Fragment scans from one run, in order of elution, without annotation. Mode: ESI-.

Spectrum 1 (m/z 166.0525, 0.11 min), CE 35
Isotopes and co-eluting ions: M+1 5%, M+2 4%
[
68.9941:0.05
79.9556:0.34
80.9634:0.03
122.9655:0.02
140.9762:0.01
166.0524:1.00
]

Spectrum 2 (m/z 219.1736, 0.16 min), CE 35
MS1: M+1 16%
[
219.0960:0.01
219.1153:0.01
219.1287:0.01
219.1738:1.00
219.2616:0.01
]

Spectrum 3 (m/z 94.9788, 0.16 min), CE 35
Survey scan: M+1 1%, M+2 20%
[
76.9683:1.00
94.9788:0.85
]

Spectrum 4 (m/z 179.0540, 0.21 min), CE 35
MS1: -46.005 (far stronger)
[
56.9128:0.51
57.9968:0.52
64.9245:0.56
87.0069:1.00
179.0542:0.96
]

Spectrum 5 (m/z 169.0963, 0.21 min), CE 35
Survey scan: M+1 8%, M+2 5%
[
61.0574:0.02
71.0120:0.05
125.0951:0.07
169.0963:1.00
]

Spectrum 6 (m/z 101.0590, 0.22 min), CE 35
[
56.9942:1.00
58.0280:0.02
60.9915:0.54
61.9868:0.14
99.0410:0.05
101.0589:0.80
]

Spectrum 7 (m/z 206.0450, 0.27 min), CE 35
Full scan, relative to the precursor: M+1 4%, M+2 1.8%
[
79.9554:0.06
166.0524:1.00
]

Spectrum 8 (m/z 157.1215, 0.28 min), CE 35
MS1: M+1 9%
[
57.0805:0.02
90.9695:0.15
94.0473:0.02
113.0589:0.13
157.1215:1.00
]

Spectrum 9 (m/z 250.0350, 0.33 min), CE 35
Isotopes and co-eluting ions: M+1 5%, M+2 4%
[
79.9555:0.02
166.0524:1.00
]

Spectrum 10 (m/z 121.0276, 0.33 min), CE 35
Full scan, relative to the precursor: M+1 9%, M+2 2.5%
[
79.9555:0.08
93.0325:0.14
110.1266:0.07
121.0276:1.00
]

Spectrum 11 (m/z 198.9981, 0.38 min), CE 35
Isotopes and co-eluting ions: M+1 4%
[
58.9922:0.23
68.9941:0.22
128.9949:1.00
146.9855:0.13
180.9419:0.02
]

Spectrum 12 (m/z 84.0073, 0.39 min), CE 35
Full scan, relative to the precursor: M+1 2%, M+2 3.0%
[
51.8196:0.88
52.2976:0.89
53.5582:0.86
65.2835:1.00
74.5079:0.98
]

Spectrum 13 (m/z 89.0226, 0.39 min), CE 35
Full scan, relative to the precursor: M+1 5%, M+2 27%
[
59.0122:0.05
59.1137:0.04
70.4214:0.04
89.0227:1.00
]

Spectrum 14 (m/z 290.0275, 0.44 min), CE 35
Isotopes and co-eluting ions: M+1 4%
[
51.6823:0.07
55.3087:0.07
60.1273:0.08
62.6813:0.09
81.6807:0.09
137.8558:0.09
166.0524:1.00
211.7241:0.10
273.5824:0.10
]

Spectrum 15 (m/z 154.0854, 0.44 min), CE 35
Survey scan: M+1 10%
[
85.0024:0.12
111.0182:0.11
127.0243:0.37
154.0856:1.00
]

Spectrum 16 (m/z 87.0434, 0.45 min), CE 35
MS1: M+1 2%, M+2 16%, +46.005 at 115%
[
56.3240:0.04
63.0472:0.05
63.4703:0.05
73.2139:0.04
87.0434:1.00
]

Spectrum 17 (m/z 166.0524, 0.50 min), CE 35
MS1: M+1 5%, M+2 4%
[
68.9941:0.05
79.9556:0.34
80.9635:0.03
122.9657:0.01
140.9760:0.01
166.0524:1.00
]

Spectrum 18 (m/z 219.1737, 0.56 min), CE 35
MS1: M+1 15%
[
219.0793:0.01
219.1147:0.01
219.1286:0.01
219.1738:1.00
219.2563:0.01
]

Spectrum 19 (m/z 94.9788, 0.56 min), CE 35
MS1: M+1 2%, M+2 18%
[
76.9683:1.00
94.9788:0.87
]

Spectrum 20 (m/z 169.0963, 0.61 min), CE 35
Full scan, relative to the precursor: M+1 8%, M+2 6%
[
71.0121:0.08
81.9514:0.03
125.0583:0.03
125.0950:0.06
136.9575:0.03
140.0692:0.03
169.0963:1.00
]

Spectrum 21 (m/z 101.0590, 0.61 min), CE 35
[
56.9942:1.00
60.9915:0.52
61.9868:0.11
99.0410:0.04
101.0590:0.88
]

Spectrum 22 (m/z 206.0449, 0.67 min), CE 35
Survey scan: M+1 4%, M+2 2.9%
[
79.9554:0.07
166.0524:1.00
]

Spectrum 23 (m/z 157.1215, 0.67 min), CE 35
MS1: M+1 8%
[
90.9697:0.14
113.0590:0.11
157.1215:1.00
]

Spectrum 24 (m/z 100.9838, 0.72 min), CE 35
[
56.9942:1.00
58.0282:0.02
60.9915:0.52
61.9866:0.03
99.0409:0.05
]

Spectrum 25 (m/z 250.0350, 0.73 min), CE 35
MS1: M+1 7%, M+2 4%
[
166.0524:1.00
]

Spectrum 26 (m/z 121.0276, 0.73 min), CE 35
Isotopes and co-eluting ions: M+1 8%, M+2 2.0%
[
55.9966:0.05
70.8902:0.06
73.9112:0.06
93.0328:0.12
94.9915:0.09
100.9707:0.06
121.0276:1.00
]

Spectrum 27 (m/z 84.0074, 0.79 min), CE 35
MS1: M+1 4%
[
67.3132:1.00
74.4349:0.97
]

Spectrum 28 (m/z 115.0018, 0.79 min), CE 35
[
68.9941:0.08
71.0121:1.00
71.0485:0.12
80.0194:0.03
96.9598:0.04
115.0021:0.11
]

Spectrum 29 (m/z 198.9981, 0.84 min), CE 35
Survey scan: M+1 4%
[
58.9922:0.20
68.9941:0.27
128.9949:1.00
146.9856:0.15
180.9411:0.03
]

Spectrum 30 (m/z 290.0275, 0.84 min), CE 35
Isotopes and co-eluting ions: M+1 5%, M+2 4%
[
53.3475:0.05
56.5137:0.05
88.0216:0.06
98.5437:0.05
119.3828:0.06
129.4171:0.07
131.6286:0.07
166.0524:1.00
]

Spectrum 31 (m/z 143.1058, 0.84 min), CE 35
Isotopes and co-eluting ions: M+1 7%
[
78.9984:0.20
99.0437:0.31
143.1059:1.00
]

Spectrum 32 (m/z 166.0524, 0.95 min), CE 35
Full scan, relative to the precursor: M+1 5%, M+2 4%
[
68.9940:0.06
79.9556:0.38
80.9634:0.03
122.9657:0.01
166.0524:1.00
]

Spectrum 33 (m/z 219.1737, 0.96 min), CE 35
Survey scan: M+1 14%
[
219.0922:0.01
219.1154:0.01
219.1381:0.01
219.1738:1.00
219.2194:0.01
219.2678:0.01
]

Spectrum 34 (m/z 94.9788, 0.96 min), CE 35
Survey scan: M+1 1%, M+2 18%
[
76.9683:1.00
94.9788:0.85
]

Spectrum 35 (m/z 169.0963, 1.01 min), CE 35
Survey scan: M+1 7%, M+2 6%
[
71.0120:0.07
81.9514:0.02
125.0952:0.05
132.1461:0.03
135.9087:0.02
149.0536:0.02
169.0963:1.00
]

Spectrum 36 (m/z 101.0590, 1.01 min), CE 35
[
56.9942:1.00
58.0280:0.02
60.9915:0.58
61.9867:0.06
73.0277:0.03
99.0410:0.05
101.0589:0.80
]

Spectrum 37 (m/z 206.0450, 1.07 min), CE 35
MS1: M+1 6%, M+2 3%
[
79.9552:0.05
166.0524:1.00
]

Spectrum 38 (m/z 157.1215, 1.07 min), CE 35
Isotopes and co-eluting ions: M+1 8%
[
59.0121:0.03
90.9695:0.14
104.9502:0.02
113.0588:0.13
114.0634:0.03
121.9446:0.03
151.8901:0.02
157.1215:1.00
]

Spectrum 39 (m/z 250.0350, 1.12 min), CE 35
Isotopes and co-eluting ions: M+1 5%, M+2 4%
[
79.9556:0.03
166.0524:1.00
]

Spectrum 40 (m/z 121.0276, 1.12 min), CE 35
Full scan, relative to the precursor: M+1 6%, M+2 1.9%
[
79.9556:0.11
90.0217:0.07
93.0329:0.15
121.0275:1.00
]

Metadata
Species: Mus musculus
Mass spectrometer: Thermo Q Exactive Orbitrap
Sample: time: embryonic day 12; health: normal pregnancy (euglycemic); treatment: 13C-glucose infusion of dam for 3 hours; genotype: wild type dam; material: fetal brain
Study: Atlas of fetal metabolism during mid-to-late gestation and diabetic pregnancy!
